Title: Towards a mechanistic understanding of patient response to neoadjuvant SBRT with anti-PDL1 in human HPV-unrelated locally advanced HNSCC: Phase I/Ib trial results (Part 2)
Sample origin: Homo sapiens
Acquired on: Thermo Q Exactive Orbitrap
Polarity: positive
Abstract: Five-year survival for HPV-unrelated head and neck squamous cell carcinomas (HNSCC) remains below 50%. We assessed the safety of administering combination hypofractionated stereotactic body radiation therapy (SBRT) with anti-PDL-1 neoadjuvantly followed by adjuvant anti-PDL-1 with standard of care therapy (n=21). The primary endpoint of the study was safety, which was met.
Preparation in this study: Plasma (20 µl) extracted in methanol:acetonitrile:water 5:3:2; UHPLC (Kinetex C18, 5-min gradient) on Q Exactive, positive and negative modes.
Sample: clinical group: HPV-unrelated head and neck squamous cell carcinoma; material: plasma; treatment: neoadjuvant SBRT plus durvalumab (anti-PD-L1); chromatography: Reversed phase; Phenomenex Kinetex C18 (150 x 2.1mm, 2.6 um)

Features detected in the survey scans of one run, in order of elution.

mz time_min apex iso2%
114.016 2.80 1.3e3 -
131.533 2.80 3.8e4 -
214.180 2.80 2.0e3 -
84.064 2.81 1.0e5 -
81.045 2.81 7.4e4 -
113.071 2.81 4.9e4 -
140.082 2.81 4.5e4 -
179.093 2.81 1.3e4 -
98.071 2.81 1.2e4 -
163.098 2.81 1.0e4 -
100.039 2.81 5.5e3 -
110.071 2.81 5.0e3 -
400.764 2.81 3.0e3 -
112.021 2.81 1.8e3 -
368.425 2.81 1.8e3 -
167.999 2.81 1.7e3 -
184.112 2.81 1.7e3 -
103.075 2.81 1.6e3 -
703.574 2.82 1.8e5 -
812.614 2.82 5.2e4 -
480.308 2.82 3.9e4 -
834.599 2.82 3.4e4 -
811.666 2.82 2.0e4 -
184.073 2.82 1.1e4 -
502.290 2.82 8.6e3 -
174.957 2.82 8.5e3 -
482.360 2.82 5.9e3 -
792.552 2.82 5.3e3 -
700.571 2.82 5.3e3 -
735.572 2.82 5.0e3 -
742.571 2.82 4.8e3 -
176.952 2.82 4.0e3 -
350.326 2.82 4.0e3 -
178.991 2.82 3.6e3 -
746.604 2.82 3.5e3 -
531.407 2.82 3.3e3 -
184.069 2.82 2.8e3 -
818.566 2.82 2.5e3 -
742.535 2.82 2.2e3 -
775.602 2.82 1.9e3 -
698.528 2.82 1.8e3 -
864.523 2.82 1.6e3 -
553.389 2.82 1.5e3 -
758.569 2.83 3.4e5 -
269.226 2.83 2.7e5 2
786.600 2.83 1.6e5 -
139.988 2.83 4.5e4 -
813.682 2.83 2.3e4 21
732.553 2.83 1.9e4 -
759.635 2.83 1.2e4 -
794.605 2.83 1.1e4 -
732.608 2.83 1.0e4 -
772.584 2.83 9.3e3 -
183.010 2.83 7.4e3 -
796.619 2.83 7.1e3 -
814.625 2.83 7.1e3 -
111.522 2.83 6.4e3 -
216.981 2.83 4.6e3 -
346.009 2.83 4.4e3 -
717.590 2.83 3.5e3 -
718.572 2.83 3.2e3 -
858.594 2.83 2.8e3 -
125.000 2.83 2.7e3 -
801.681 2.83 2.6e3 -
140.996 2.83 2.4e3 -
820.618 2.83 2.4e3 -
624.280 2.83 2.1e3 -
227.010 2.83 1.9e3 -
343.787 2.83 1.7e3 -
95.085 2.83 1.5e3 -
720.590 2.83 1.4e3 -
544.339 2.84 1.6e5 -
520.339 2.85 1.1e5 5
566.321 2.85 3.4e4 -
104.107 2.85 2.0e4 -
784.076 2.85 4.1e3 -
798.538 2.85 3.9e3 -
98.984 2.85 3.6e3 -
751.572 2.85 3.1e3 -
775.544 2.85 2.6e3 -
848.554 2.85 2.0e3 -
254.190 2.85 1.7e3 -
112.518 2.85 1.6e3 -
84.057 2.86 1.5e4 -
256.263 2.86 8.0e3 -
133.530 2.86 2.9e3 -
534.316 2.86 2.1e3 -
147.076 2.86 1.8e3 -
705.581 2.86 2.1e4 -
542.321 2.86 2.0e4 -
752.557 2.86 1.6e4 21
756.553 2.86 1.3e4 -
702.562 2.86 9.2e3 -
163.133 2.86 9.0e3 -
733.557 2.86 7.8e3 -
512.334 2.86 7.0e3 -
750.542 2.86 3.2e3 -
797.083 2.86 3.0e3 -
772.618 2.86 2.6e3 -
890.539 2.86 2.5e3 -
753.590 2.86 2.5e3 -
866.537 2.86 2.5e3 -
508.376 2.86 2.5e3 -
254.248 2.86 2.4e3 -
822.537 2.86 2.3e3 -
248.170 2.86 1.8e3 -
98.961 2.86 1.8e3 -
218.978 2.86 1.7e3 -
125.107 2.86 1.3e3 -
186.981 2.87 9.8e3 -
706.537 2.87 2.5e3 -
799.542 2.87 2.1e3 -
779.539 2.87 1.9e3 -
293.098 2.87 1.8e3 -
188.978 2.87 1.5e3 -
179.093 2.89 1.8e4 -
152.082 2.89 6.0e3 -
85.067 2.89 2.5e3 -
819.573 2.89 2.2e3 -
731.541 2.89 2.2e3 -
865.527 2.89 2.2e3 -
131.962 2.89 1.5e3 -
494.323 2.90 8.2e4 -
282.279 2.90 1.4e4 -
790.571 2.90 2.2e3 -
221.994 2.90 1.5e3 -
133.063 2.90 1.2e3 -
140.082 2.91 2.4e4 -
516.305 2.91 2.1e4 -
84.057 2.91 1.2e4 -
438.298 2.92 2.4e3 -
755.068 2.92 1.9e3 -
240.232 2.92 1.6e3 -
836.668 2.92 1.8e3 -
106.001 2.92 1.6e3 -
807.067 2.93 2.5e3 -
157.988 2.93 2.0e3 -
121.023 2.93 1.6e3 -
144.113 2.93 1.4e3 -
401.265 2.94 1.3e3 -
785.084 2.95 3.0e3 -
771.068 2.95 2.8e3 -
155.154 2.95 2.6e3 -
336.326 2.95 2.5e3 -
340.348 2.95 1.5e3 -
139.050 2.95 1.4e3 -
84.057 2.96 1.4e4 -
212.201 2.96 1.8e3 -
175.954 2.96 1.8e3 -
211.131 2.96 1.4e3 -
98.096 2.96 1.1e3 -
81.045 2.97 6.9e4 -
140.082 2.97 5.8e4 -
102.066 2.97 2.9e4 -
179.093 2.97 2.0e4 -
139.915 2.97 9.4e3 -
79.990 2.97 7.7e3 -
122.924 2.97 7.5e3 -
112.896 2.97 4.6e3 -
123.941 2.97 3.3e3 -
139.086 2.97 3.0e3 -
98.919 2.97 2.7e3 -
118.050 2.97 2.2e3 -
281.247 2.97 2.2e3 -
129.066 2.97 2.1e3 -
125.107 2.97 1.8e3 -
89.115 2.97 1.7e3 -
86.060 2.97 1.7e3 -
616.176 2.97 1.5e3 -
184.112 2.97 1.2e3 -
104.107 2.98 1.8e4 -
521.419 2.98 4.1e3 -
619.491 2.98 3.1e3 -
482.324 2.98 2.9e3 -
766.538 2.98 2.1e3 -
867.544 2.98 2.0e3 -
129.958 2.98 1.4e3 -
570.355 2.98 7.0e3 -
299.258 2.98 2.3e3 -
73.076 2.99 9.8e2 -
88.112 3.00 3.1e4 -
102.074 3.00 2.7e4 -
111.519 3.00 1.7e4 -
210.128 3.00 6.3e3 -
757.556 3.00 6.1e3 -
730.537 3.00 4.9e3 -
770.566 3.00 4.7e3 -
90.507 3.00 4.2e3 -
797.587 3.00 3.9e3 -
369.297 3.00 3.5e3 -
103.095 3.00 3.3e3 -
808.075 3.00 3.2e3 -
252.174 3.00 2.7e3 -
592.336 3.00 2.6e3 -
293.098 3.00 2.5e3 -
754.060 3.00 2.5e3 -
112.021 3.00 2.2e3 -
123.055 3.00 2.2e3 -
364.342 3.00 2.2e3 -
148.987 3.00 1.9e3 -
90.091 3.00 1.6e3 -
214.253 3.00 1.3e3 -
93.057 3.00 1.3e3 -
81.045 3.01 9.4e4 -
140.082 3.01 5.6e4 -
105.953 3.01 4.6e4 -
725.556 3.01 3.3e4 -
701.558 3.01 2.0e4 -
163.098 3.01 1.9e4 -
98.071 3.01 1.8e4 -
181.014 3.01 1.8e4 -
122.071 3.01 1.6e4 -
136.087 3.01 1.4e4 -
179.093 3.01 1.3e4 -
71.060 3.01 1.1e4 -
161.082 3.01 9.2e3 -
85.084 3.01 9.0e3 -
110.071 3.01 7.9e3 -
526.377 3.01 7.0e3 -
152.082 3.01 6.7e3 -
496.420 3.01 6.3e3 -
76.039 3.01 5.8e3 -
774.540 3.01 4.8e3 -
754.535 3.01 4.6e3 -
148.087 3.01 4.6e3 -
452.394 3.01 4.5e3 -
838.629 3.01 3.5e3 -
840.520 3.01 3.2e3 -
857.585 3.01 3.0e3 -
747.608 3.01 2.9e3 -
407.748 3.01 2.9e3 -
131.081 3.01 2.8e3 -
862.509 3.01 2.3e3 -
130.086 3.01 2.3e3 -
745.591 3.01 2.0e3 -
818.604 3.01 1.7e3 -
99.092 3.01 1.6e3 -
228.196 3.02 1.2e4 -
226.180 3.02 8.0e3 -
244.190 3.02 6.5e3 -
100.039 3.02 4.8e3 -
723.540 3.02 4.5e3 -
457.349 3.02 3.9e3 -
778.535 3.02 3.4e3 -
239.148 3.02 1.7e3 -
172.169 3.02 1.6e3 -
116.082 3.02 1.4e3 -
469.388 3.03 1.2e4 -
143.981 3.03 3.0e3 -
819.571 3.03 2.2e3 -
91.006 3.03 1.8e3 -
333.334 3.03 1.5e3 -
80.948 3.03 6.6e4 -
106.950 3.03 3.0e3 -
130.050 3.03 1.9e3 -
584.472 3.04 2.8e3 -
820.582 3.04 1.9e3 -
91.505 3.04 1.3e3 -
140.082 3.05 6.9e4 -
179.093 3.05 2.0e4 -
824.554 3.05 4.1e3 -
741.529 3.05 3.5e3 -
767.068 3.05 3.3e3 -
751.572 3.05 3.2e3 -
568.337 3.05 3.1e3 -
815.692 3.05 3.1e3 -
771.607 3.05 2.6e3 -
864.523 3.05 2.6e3 -
781.617 3.05 2.6e3 -
162.907 3.05 2.5e3 -
779.539 3.05 2.4e3 -
720.587 3.05 2.3e3 -
482.404 3.05 1.9e3 -
272.258 3.05 1.8e3 -
340.348 3.05 1.7e3 -
209.013 3.06 4.2e3 -
753.589 3.07 2.5e3 -
125.000 3.07 2.5e3 -
781.053 3.07 2.1e3 -
818.566 3.07 1.9e3 -
546.352 3.08 4.2e4 -
207.017 3.08 8.4e3 -
867.544 3.08 2.1e3 -
822.597 3.08 2.0e3 -
216.923 3.08 1.8e3 -
773.653 3.08 1.5e3 -
524.370 3.09 1.5e5 -
796.582 3.09 7.8e3 -
413.323 3.09 3.5e3 -
808.075 3.09 2.2e3 -
116.071 3.09 1.9e3 -
717.590 3.09 1.5e3 -
256.263 3.09 4.3e3 -
187.126 3.09 3.5e3 -
823.542 3.09 2.1e3 -
227.010 3.09 2.1e3 -
858.596 3.09 2.0e3 -
105.953 3.10 5.5e4 -
84.057 3.10 1.2e4 -
796.524 3.10 8.6e3 -
122.924 3.10 7.5e3 -
369.297 3.10 4.5e3 -
562.326 3.10 4.5e3 -
343.286 3.10 3.5e3 -
103.050 3.10 3.4e3 -
754.564 3.10 3.1e3 -
798.538 3.10 2.8e3 -
548.358 3.10 2.6e3 -
152.047 3.10 2.2e3 -
158.986 3.10 2.2e3 -
790.572 3.10 2.2e3 -
181.930 3.10 2.1e3 -
333.334 3.10 2.0e3 -
172.103 3.10 1.9e3 -
334.310 3.10 1.8e3 -
750.541 3.10 1.8e3 -
81.045 3.11 8.7e4 -
140.082 3.11 5.1e4 -
99.055 3.11 2.5e4 -
213.146 3.11 1.1e4 -
132.035 3.11 3.9e3 -
114.074 3.11 3.8e3 -
85.067 3.11 2.2e3 -
70.048 3.11 1.9e3 -
227.154 3.11 1.8e3 -
131.082 3.11 1.4e3 -
85.040 3.12 1.4e4 -
98.071 3.12 1.2e4 -
71.060 3.12 9.0e3 -
68.050 3.12 4.3e3 -
226.159 3.12 1.5e3 -
807.067 3.13 2.1e3 -
163.098 3.14 1.8e4 -
84.064 3.15 7.3e4 -
136.087 3.15 1.7e4 -
138.995 3.15 3.5e3 -
151.098 3.15 2.5e3 -
198.185 3.15 1.8e3 -
178.159 3.15 1.7e3 -
224.988 3.15 1.4e3 -
522.345 3.15 1.4e4 -
84.057 3.15 1.4e4 -
173.078 3.15 8.6e3 -
104.107 3.15 6.6e3 -
233.110 3.15 5.9e3 -
558.295 3.15 4.3e3 -
112.896 3.15 3.4e3 -
697.525 3.15 2.7e3 -
155.154 3.15 2.5e3 -
676.546 3.15 2.4e3 -
184.133 3.15 1.9e3 -
195.157 3.15 1.8e3 -
229.199 3.15 1.3e3 -
184.112 3.16 1.9e3 -
520.339 3.18 2.3e5 -
98.961 3.18 1.7e3 -
743.573 3.18 1.7e3 -
868.541 3.18 1.6e3 -
182.018 3.18 1.2e3 -
140.082 3.19 5.3e4 -
112.519 3.19 2.5e3 -
103.075 3.19 2.5e3 -
544.324 3.19 2.3e3 -
179.093 3.20 2.7e4 -
121.063 3.20 3.0e3 -
130.533 3.20 2.8e3 -
171.943 3.20 2.5e3 -
116.082 3.20 1.6e3 -
542.321 3.21 7.4e4 -
105.953 3.21 6.7e4 -
521.342 3.21 6.2e4 -
100.076 3.21 3.0e4 -
99.055 3.21 2.8e4 -
98.071 3.21 1.9e4 -
104.107 3.21 9.7e3 -
310.310 3.21 8.1e3 -
600.279 3.21 6.8e3 38
833.649 3.21 3.4e3 -
112.087 3.21 3.2e3 -
90.091 3.21 2.5e3 -
523.348 3.21 2.1e3 -
864.522 3.21 2.0e3 -
144.113 3.21 2.0e3 -
85.067 3.21 1.9e3 -
185.989 3.21 1.6e3 -
144.138 3.21 1.6e3 -
375.214 3.22 3.0e3 -
809.649 3.22 2.3e3 -
816.586 3.22 2.1e3 -
112.896 3.23 4.3e3 -
196.865 3.23 2.8e3 -
394.353 3.23 1.6e3 -
112.112 3.23 1.5e3 -
185.007 3.23 1.1e3 -
104.107 3.24 1.9e4 -
103.131 3.24 7.5e3 -
763.594 3.24 1.9e3 -
154.990 3.25 8.0e3 -
79.990 3.25 6.8e3 -
788.555 3.25 3.6e3 -
